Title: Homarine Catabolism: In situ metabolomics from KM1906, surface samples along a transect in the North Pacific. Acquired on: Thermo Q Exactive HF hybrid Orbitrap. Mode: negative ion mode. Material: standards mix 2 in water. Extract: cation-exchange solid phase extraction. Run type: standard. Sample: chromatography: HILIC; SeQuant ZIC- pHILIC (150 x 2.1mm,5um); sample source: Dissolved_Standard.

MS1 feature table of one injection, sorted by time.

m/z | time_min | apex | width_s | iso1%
225.007 | 15.97 | 8.3e4 | 10 | -
108.019 | 15.97 | 6.7e4 | 7 | -
191.056 | 15.97 | 6.5e4 | 20 | -
93.008 | 15.97 | 6.2e4 | 9 | -
82.029 | 15.98 | 1.4e5 | 6 | -
210.991 | 16.00 | 9.6e4 | 17 | -
220.936 | 16.00 | 6.7e4 | 20 | -
151.039 | 16.00 | 6.2e4 | 24 | -
154.959 | 16.00 | 6.0e4 | 11 | -
206.163 | 16.01 | 6.8e4 | 5 | -
335.902 | 16.03 | 9.0e4 | 13 | -
298.914 | 16.04 | 2.1e5 | 103 | -
249.977 | 16.04 | 6.9e4 | 10 | -
203.869 | 16.04 | 6.8e4 | 30 | -
164.951 | 16.06 | 6.4e4 | 8 | -
93.017 | 16.06 | 6.0e4 | 12 | -
159.011 | 16.06 | 5.2e4 | 6 | -
116.034 | 16.07 | 5.3e4 | 16 | -
96.976 | 16.09 | 4.1e5 | 12 | -
61.001 | 16.10 | 2.3e5 | 5 | -
270.940 | 16.12 | 8.2e4 | 32 | -
94.029 | 16.12 | 6.7e4 | 18 | -
209.009 | 16.13 | 2.8e5 | 14 | -
249.146 | 16.13 | 1.6e5 | 24 | -
269.249 | 16.13 | 9.3e4 | 132 | -
91.029 | 16.15 | 3.0e5 | 7 | -
68.013 | 16.15 | 2.4e5 | 7 | -
145.051 | 16.15 | 2.3e5 | 4 | -
136.051 | 16.15 | 1.7e5 | 16 | -
105.045 | 16.15 | 1.4e5 | 8 | -
65.997 | 16.15 | 1.2e5 | 8 | -
138.066 | 16.15 | 1.2e5 | 4 | -
81.045 | 16.15 | 1.1e5 | 11 | -
107.024 | 16.15 | 1.1e5 | 5 | -
66.009 | 16.15 | 1.1e5 | 5 | -
108.019 | 16.15 | 1.0e5 | 5 | -
162.066 | 16.15 | 9.0e4 | 21 | -
112.998 | 16.15 | 6.4e4 | 5 | -
318.848 | 16.15 | 5.9e4 | 14 | -
128.071 | 16.16 | 1.9e5 | 13 | -
86.024 | 16.16 | 1.4e5 | 12 | -
187.145 | 16.16 | 1.3e5 | 28 | -
212.133 | 16.16 | 1.1e5 | 18 | -
74.990 | 16.16 | 8.0e4 | 9 | -
177.040 | 16.18 | 6.8e4 | 11 | -
201.113 | 16.18 | 6.3e4 | 15 | -
249.977 | 16.18 | 5.9e4 | 9 | -
159.893 | 16.18 | 5.2e4 | 13 | -
82.040 | 16.20 | 9.7e4 | 8 | -
125.928 | 16.21 | 1.1e5 | 33 | -
227.034 | 16.21 | 9.9e4 | 41 | -
243.197 | 16.21 | 8.8e4 | 29 | -
156.894 | 16.23 | 5.9e4 | 8 | -
176.895 | 16.24 | 6.2e4 | 11 | -
96.976 | 16.26 | 3.7e5 | 11 | -
61.036 | 16.26 | 5.9e4 | 13 | -
163.062 | 16.27 | 1.7e5 | 18 | -
124.051 | 16.27 | 1.2e5 | 23 | -
146.024 | 16.27 | 8.7e4 | 49 | -
227.037 | 16.27 | 7.1e4 | 4 | -
113.023 | 16.27 | 5.6e4 | 17 | -
137.035 | 16.27 | 5.5e4 | 13 | -
328.926 | 16.29 | 9.7e4 | 13 | -
201.149 | 16.29 | 7.7e4 | 16 | -
98.955 | 16.29 | 5.3e4 | 7 | -
335.903 | 16.30 | 8.2e4 | 13 | -
271.228 | 16.30 | 5.5e4 | 6 | -
172.007 | 16.32 | 1.6e5 | 15 | -
211.912 | 16.32 | 7.6e4 | 9 | -
134.046 | 16.32 | 5.2e4 | 8 | -
257.925 | 16.33 | 8.8e4 | 72 | -
203.869 | 16.33 | 7.9e4 | 18 | -
166.957 | 16.33 | 7.6e4 | 36 | -
125.899 | 16.33 | 6.1e4 | 6 | -
148.051 | 16.35 | 2.0e5 | 26 | -
358.061 | 16.35 | 1.8e5 | 17 | -
97.040 | 16.35 | 7.6e4 | 13 | -
132.056 | 16.37 | 3.7e5 | 15 | -
145.051 | 16.37 | 2.1e5 | 16 | -
120.056 | 16.37 | 1.4e5 | 24 | -
116.079 | 16.37 | 6.6e4 | 25 | -
146.986 | 16.37 | 6.0e4 | 17 | -
131.035 | 16.38 | 2.2e5 | 8 | -
118.040 | 16.38 | 1.5e5 | 13 | -
130.040 | 16.38 | 1.3e5 | 24 | -
90.009 | 16.38 | 1.2e5 | 8 | -
147.066 | 16.38 | 9.8e4 | 7 | -
187.061 | 16.38 | 7.9e4 | 20 | -
191.056 | 16.38 | 6.6e4 | 7 | -
205.867 | 16.38 | 6.2e4 | 14 | -
177.077 | 16.38 | 6.0e4 | 20 | -
202.073 | 16.38 | 5.5e4 | 7 | -
137.035 | 16.38 | 5.3e4 | 7 | -
134.035 | 16.40 | 1.5e5 | 21 | -
249.977 | 16.40 | 7.8e4 | 9 | -
61.009 | 16.40 | 5.7e4 | 7 | -
144.056 | 16.40 | 5.3e4 | 6 | -
99.019 | 16.40 | 5.2e4 | 7 | -
88.003 | 16.41 | 6.5e4 | 17 | -
285.244 | 16.41 | 6.3e4 | 21 | -
138.940 | 16.43 | 1.2e5 | 96 | -
226.875 | 16.43 | 9.2e4 | 8 | -
119.024 | 16.43 | 6.8e4 | 7 | -
392.865 | 16.43 | 6.0e4 | 13 | -
118.941 | 16.43 | 5.9e4 | 13 | -
235.953 | 16.43 | 5.3e4 | 11 | -
220.936 | 16.44 | 9.1e4 | 16 | -
96.976 | 16.46 | 3.9e5 | 7 | -
229.181 | 16.46 | 6.7e4 | 8 | -
440.872 | 16.46 | 5.2e4 | 17 | -
112.936 | 16.47 | 1.7e5 | 31 | -
61.009 | 16.47 | 6.7e4 | 19 | -
151.039 | 16.47 | 6.5e4 | 19 | -
257.212 | 16.47 | 6.3e4 | 22 | -
65.997 | 16.49 | 1.0e5 | 9 | -
315.808 | 16.49 | 6.6e4 | 34 | -
172.142 | 16.49 | 6.4e4 | 11 | -
280.903 | 16.49 | 6.0e4 | 6 | -
61.036 | 16.49 | 5.6e4 | 8 | -
276.932 | 16.51 | 1.4e5 | 29 | -
144.110 | 16.52 | 7.5e4 | 11 | -
160.892 | 16.52 | 6.0e4 | 24 | -
110.939 | 16.54 | 1.7e5 | 25 | -
210.991 | 16.54 | 8.5e4 | 17 | -
125.899 | 16.55 | 8.1e4 | 13 | -
229.181 | 16.55 | 6.9e4 | 6 | -
138.987 | 16.57 | 8.1e4 | 37 | -
156.943 | 16.57 | 7.8e4 | 4 | -
175.097 | 16.57 | 6.0e4 | 8 | -
203.869 | 16.58 | 7.9e4 | 50 | -
227.035 | 16.60 | 9.1e4 | 27 | -
297.918 | 16.60 | 6.2e4 | 18 | -
189.113 | 16.60 | 5.4e4 | 10 | -
96.976 | 16.61 | 3.9e5 | 9 | -
392.865 | 16.61 | 8.8e4 | 6 | -
95.975 | 16.61 | 6.9e4 | 14 | -
200.173 | 16.61 | 6.5e4 | 15 | -
61.001 | 16.63 | 2.8e5 | 5 | -
283.630 | 16.63 | 5.4e4 | 64 | -
436.858 | 16.64 | 8.5e4 | 26 | -
166.957 | 16.64 | 7.9e4 | 9 | -
220.936 | 16.64 | 7.1e4 | 54 | -
102.063 | 16.64 | 6.5e4 | 33 | -
241.002 | 16.64 | 5.3e4 | 6 | -
398.873 | 16.66 | 7.2e4 | 8 | -
318.848 | 16.66 | 6.3e4 | 12 | -
88.047 | 16.66 | 5.4e4 | 12 | -
313.811 | 16.67 | 6.4e4 | 25 | -
113.023 | 16.67 | 5.7e4 | 11 | -
358.881 | 16.69 | 1.4e5 | 84 | -
144.975 | 16.69 | 8.2e4 | 67 | -
99.008 | 16.69 | 7.5e4 | 66 | -
187.062 | 16.69 | 6.4e4 | 11 | -
152.985 | 16.71 | 3.9e5 | 19 | -
212.131 | 16.71 | 1.2e5 | 18 | -
396.866 | 16.71 | 7.3e4 | 31 | -
249.977 | 16.71 | 6.2e4 | 12 | -
226.873 | 16.72 | 9.0e4 | 10 | -
159.893 | 16.72 | 8.0e4 | 7 | -
165.040 | 16.72 | 6.1e4 | 7 | -
120.971 | 16.72 | 6.0e4 | 15 | -
280.903 | 16.74 | 6.9e4 | 18 | -
96.976 | 16.75 | 4.2e5 | 36 | -
339.904 | 16.77 | 9.2e4 | 19 | -
226.875 | 16.78 | 1.3e5 | 48 | -
130.094 | 16.78 | 7.6e4 | 49 | -
270.926 | 16.78 | 5.8e4 | 17 | -
95.975 | 16.78 | 5.4e4 | 12 | -
173.008 | 16.80 | 5.7e4 | 6 | -
389.833 | 16.80 | 5.4e4 | 18 | -
228.871 | 16.83 | 7.4e4 | 54 | -
237.124 | 16.84 | 6.9e4 | 35 | -
205.867 | 16.86 | 7.4e4 | 22 | -
61.001 | 16.88 | 2.3e5 | 8 | -
212.876 | 16.88 | 1.2e5 | 31 | -
212.134 | 16.88 | 1.0e5 | 7 | -
380.863 | 16.88 | 5.8e4 | 19 | -
123.950 | 16.88 | 5.2e4 | 14 | -
335.902 | 16.89 | 8.1e4 | 22 | -
250.948 | 16.89 | 6.5e4 | 31 | -
113.060 | 16.89 | 5.2e4 | 18 | -
212.017 | 16.91 | 1.1e5 | 146 | -
227.038 | 16.91 | 1.1e5 | 12 | -
239.871 | 16.92 | 1.0e5 | 23 | -
151.039 | 16.92 | 6.2e4 | 28 | -
387.834 | 16.94 | 8.0e4 | 42 | -
156.943 | 16.94 | 6.0e4 | 11 | -
91.021 | 16.95 | 3.6e5 | 105 | -
93.008 | 16.95 | 7.5e4 | 13 | -
122.035 | 16.97 | 2.1e5 | 4 | -
270.926 | 16.97 | 7.5e4 | 11 | -
235.953 | 16.97 | 6.8e4 | 34 | -
172.062 | 16.97 | 5.8e4 | 6 | -
65.013 | 16.98 | 2.3e5 | 12 | -
310.902 | 16.98 | 1.1e5 | 40 | -
201.149 | 16.98 | 6.6e4 | 20 | -
74.024 | 16.98 | 5.8e4 | 18 | -
82.029 | 17.00 | 2.2e5 | 12 | -
144.056 | 17.00 | 9.6e4 | 5 | -
100.039 | 17.00 | 7.5e4 | 9 | -
141.000 | 17.01 | 2.6e5 | 78 | -
92.049 | 17.01 | 2.4e5 | 163 | -
117.928 | 17.01 | 1.8e5 | 32 | -
186.078 | 17.01 | 1.8e5 | 14 | -
110.035 | 17.01 | 1.6e5 | 17 | -
81.045 | 17.01 | 1.6e5 | 9 | -
99.019 | 17.01 | 9.6e4 | 10 | -
234.932 | 17.01 | 7.3e4 | 6 | -
280.903 | 17.01 | 6.8e4 | 6 | -
283.630 | 17.01 | 5.9e4 | 9 | -
61.009 | 17.01 | 5.7e4 | 18 | -
211.278 | 17.03 | 1.2e5 | 40 | -
398.873 | 17.03 | 8.7e4 | 33 | -
146.985 | 17.03 | 6.3e4 | 10 | -
95.024 | 17.04 | 1.6e5 | 13 | -
149.046 | 17.04 | 1.4e5 | 13 | -
61.036 | 17.04 | 7.0e4 | 14 | -
202.073 | 17.04 | 6.3e4 | 7 | -
175.097 | 17.04 | 6.0e4 | 25 | -
135.035 | 17.06 | 8.2e4 | 6 | -
315.808 | 17.06 | 5.8e4 | 11 | -
328.925 | 17.07 | 1.1e5 | 29 | -
203.092 | 17.07 | 9.0e4 | 103 | -
166.957 | 17.07 | 7.0e4 | 9 | -
118.998 | 17.07 | 5.4e4 | 8 | -
214.080 | 17.09 | 4.0e5 | 38 | -
111.936 | 17.09 | 2.2e5 | 35 | -
472.952 | 17.09 | 8.3e4 | 9 | -
134.071 | 17.09 | 6.1e4 | 10 | -
318.848 | 17.11 | 7.2e4 | 28 | -
396.865 | 17.11 | 7.1e4 | 16 | -
199.007 | 17.11 | 6.4e4 | 27 | -
118.040 | 17.12 | 4.3e5 | 4 | -
171.067 | 17.12 | 4.3e5 | 4 | -
148.051 | 17.12 | 3.8e5 | 4 | -
122.035 | 17.12 | 3.8e5 | 4 | -
90.009 | 17.12 | 3.7e5 | 4 | -
105.045 | 17.12 | 3.5e5 | 5 | -
121.051 | 17.12 | 3.5e5 | 4 | -
157.051 | 17.12 | 3.5e5 | 4 | -
134.035 | 17.12 | 3.5e5 | 4 | -
133.051 | 17.12 | 3.4e5 | 9 | -
136.051 | 17.12 | 3.4e5 | 13 | -
163.062 | 17.12 | 3.3e5 | 5 | -
123.055 | 17.12 | 3.1e5 | 4 | -
159.067 | 17.12 | 2.9e5 | 6 | -
150.066 | 17.12 | 2.4e5 | 8 | -
144.056 | 17.12 | 2.3e5 | 5 | -
189.077 | 17.12 | 2.2e5 | 8 | -
162.066 | 17.12 | 2.1e5 | 5 | -
187.062 | 17.12 | 2.1e5 | 4 | -
93.008 | 17.12 | 2.0e5 | 7 | -
147.067 | 17.12 | 2.0e5 | 14 | -
121.040 | 17.12 | 1.9e5 | 10 | -
160.051 | 17.12 | 1.7e5 | 6 | -
116.024 | 17.12 | 1.7e5 | 5 | -
173.046 | 17.12 | 1.6e5 | 7 | -
133.040 | 17.12 | 1.5e5 | 13 | -
177.077 | 17.12 | 1.4e5 | 12 | -
191.056 | 17.12 | 1.2e5 | 7 | -
150.030 | 17.12 | 9.6e4 | 9 | -
164.046 | 17.12 | 8.9e4 | 6 | -
198.078 | 17.12 | 8.9e4 | 18 | -
190.073 | 17.12 | 8.6e4 | 6 | -
200.094 | 17.12 | 8.3e4 | 6 | -
191.093 | 17.12 | 7.6e4 | 7 | -
161.082 | 17.12 | 7.6e4 | 8 | -
156.943 | 17.12 | 6.5e4 | 18 | -
177.040 | 17.12 | 5.8e4 | 13 | -
436.858 | 17.12 | 5.5e4 | 6 | -
271.228 | 17.14 | 8.7e4 | 35 | -
110.939 | 17.14 | 8.4e4 | 8 | -
172.142 | 17.14 | 7.4e4 | 46 | -
189.113 | 17.14 | 6.9e4 | 8 | -
175.024 | 17.14 | 5.7e4 | 10 | -
173.008 | 17.14 | 5.4e4 | 5 | -
115.039 | 17.15 | 1.9e5 | 98 | -
340.931 | 17.15 | 1.1e5 | 40 | -
226.986 | 17.15 | 1.0e5 | 15 | -
156.954 | 17.15 | 7.7e4 | 23 | -
130.094 | 17.15 | 7.5e4 | 18 | -
144.110 | 17.15 | 7.1e4 | 31 | -
242.873 | 17.17 | 8.2e4 | 30 | -
205.867 | 17.17 | 6.4e4 | 24 | -
270.889 | 17.17 | 6.2e4 | 7 | -
165.040 | 17.18 | 7.5e4 | 43 | -
138.937 | 17.18 | 5.9e4 | 6 | -
61.001 | 17.20 | 2.5e5 | 24 | -
61.017 | 17.20 | 8.0e4 | 4 | -
203.056 | 17.20 | 7.1e4 | 15 | -
235.121 | 17.20 | 6.2e4 | 7 | -
227.036 | 17.21 | 1.0e5 | 21 | -
270.926 | 17.21 | 6.5e4 | 8 | -
116.079 | 17.21 | 5.4e4 | 7 | -
61.017 | 17.23 | 1.2e5 | 5 | -
392.865 | 17.23 | 8.1e4 | 42 | -
292.892 | 17.23 | 7.0e4 | 31 | -
197.957 | 17.23 | 6.9e4 | 16 | -
159.011 | 17.23 | 5.3e4 | 12 | -
232.924 | 17.24 | 2.6e5 | 66 | -
280.903 | 17.24 | 7.7e4 | 16 | -
228.050 | 17.24 | 5.7e4 | 9 | -
166.061 | 17.26 | 6.3e4 | 17 | -
100.039 | 17.26 | 5.5e4 | 18 | -
290.902 | 17.28 | 6.9e4 | 18 | -
135.035 | 17.28 | 6.4e4 | 12 | -
212.133 | 17.29 | 1.0e5 | 10 | -
138.940 | 17.31 | 1.3e5 | 50 | -
155.946 | 17.31 | 7.3e4 | 40 | -
206.163 | 17.31 | 6.6e4 | 9 | -
257.212 | 17.31 | 5.6e4 | 8 | -
96.976 | 17.32 | 3.7e5 | 9 | -
201.149 | 17.32 | 8.7e4 | 25 | -
335.902 | 17.32 | 8.0e4 | 18 | -
133.040 | 17.32 | 6.8e4 | 8 | -
119.024 | 17.34 | 8.6e4 | 10 | -
249.977 | 17.34 | 7.7e4 | 17 | -
123.999 | 17.34 | 5.3e4 | 15 | -
118.926 | 17.35 | 5.8e4 | 18 | -
145.051 | 17.37 | 3.0e5 | 12 | -
107.024 | 17.37 | 2.0e5 | 6 | -
110.035 | 17.37 | 1.9e5 | 10 | -
138.066 | 17.37 | 1.4e5 | 12 | -
125.035 | 17.37 | 1.2e5 | 17 | -
97.040 | 17.37 | 1.0e5 | 19 | -
72.008 | 17.37 | 8.0e4 | 12 | -
150.030 | 17.37 | 7.8e4 | 13 | -
99.008 | 17.37 | 7.0e4 | 11 | -
112.998 | 17.37 | 6.5e4 | 25 | -
118.008 | 17.37 | 6.3e4 | 20 | -
102.063 | 17.37 | 5.7e4 | 17 | -
113.035 | 17.37 | 5.6e4 | 5 | -
166.957 | 17.38 | 8.1e4 | 13 | -
69.008 | 17.38 | 8.1e4 | 15 | -
314.887 | 17.38 | 6.6e4 | 9 | -
113.060 | 17.38 | 6.2e4 | 17 | -
173.008 | 17.38 | 6.1e4 | 6 | -
140.046 | 17.38 | 5.2e4 | 5 | -
250.948 | 17.40 | 9.2e4 | 25 | -
160.051 | 17.40 | 6.7e4 | 12 | -
283.630 | 17.40 | 5.5e4 | 14 | -
205.072 | 17.40 | 5.4e4 | 11 | -
65.013 | 17.41 | 4.2e5 | 6 | -
66.009 | 17.41 | 1.8e5 | 8 | -
138.943 | 17.41 | 1.2e5 | 29 | -
325.185 | 17.41 | 1.1e5 | 46 | -
339.200 | 17.41 | 9.2e4 | 33 | -
149.046 | 17.41 | 8.6e4 | 14 | -
215.165 | 17.41 | 7.4e4 | 44 | -
84.019 | 17.41 | 7.1e4 | 9 | -
396.866 | 17.43 | 7.4e4 | 38 | -
201.113 | 17.43 | 5.9e4 | 10 | -
93.017 | 17.43 | 5.6e4 | 12 | -
177.040 | 17.43 | 5.5e4 | 13 | -
237.124 | 17.44 | 6.7e4 | 11 | -
120.971 | 17.44 | 6.1e4 | 19 | -
63.961 | 17.44 | 5.6e4 | 5 | -
116.034 | 17.46 | 5.7e4 | 7 | -
111.019 | 17.47 | 8.6e4 | 11 | -
136.941 | 17.49 | 1.1e5 | 22 | -
239.871 | 17.49 | 7.7e4 | 10 | -
138.940 | 17.51 | 1.6e5 | 28 | -
100.985 | 17.52 | 3.9e5 | 143 | -
116.933 | 17.52 | 3.6e5 | 166 | -
314.858 | 17.52 | 1.2e5 | 22 | -
61.001 | 17.54 | 3.4e5 | 49 | -
164.951 | 17.54 | 1.7e5 | 15 | -
342.866 | 17.54 | 1.5e5 | 13 | -
522.755 | 17.54 | 1.2e5 | 10 | -
376.836 | 17.54 | 1.1e5 | 8 | -
271.865 | 17.54 | 9.8e4 | 9 | -
169.086 | 17.54 | 5.8e4 | 8 | -
372.971 | 17.55 | 1.6e5 | 19 | -
212.132 | 17.55 | 1.2e5 | 89 | -
98.955 | 17.55 | 1.1e5 | 9 | -
112.936 | 17.55 | 1.0e5 | 24 | -
174.937 | 17.55 | 8.8e4 | 6 | -
143.915 | 17.55 | 8.4e4 | 13 | -
243.197 | 17.55 | 6.1e4 | 6 | -
240.896 | 17.57 | 3.2e5 | 11 | -
394.847 | 17.57 | 2.6e5 | 8 | -
111.936 | 17.57 | 2.4e5 | 32 | -
478.790 | 17.57 | 1.5e5 | 7 | -
141.937 | 17.57 | 1.3e5 | 52 | -
61.017 | 17.57 | 1.1e5 | 10 | -
125.928 | 17.57 | 8.2e4 | 14 | -
386.833 | 17.57 | 7.8e4 | 16 | -
322.848 | 17.57 | 7.5e4 | 13 | -
63.961 | 17.57 | 6.9e4 | 17 | -
282.856 | 17.58 | 3.6e5 | 16 | -
316.869 | 17.58 | 2.7e5 | 9 | -
252.915 | 17.58 | 1.9e5 | 7 | -
226.873 | 17.58 | 1.6e5 | 24 | -
236.870 | 17.58 | 8.6e4 | 65 | -
358.838 | 17.58 | 7.8e4 | 11 | -
270.939 | 17.58 | 7.7e4 | 47 | -
266.882 | 17.58 | 7.3e4 | 7 | -
206.163 | 17.58 | 7.1e4 | 7 | -
96.976 | 17.60 | 4.1e5 | 7 | -
162.955 | 17.60 | 4.1e5 | 25 | -
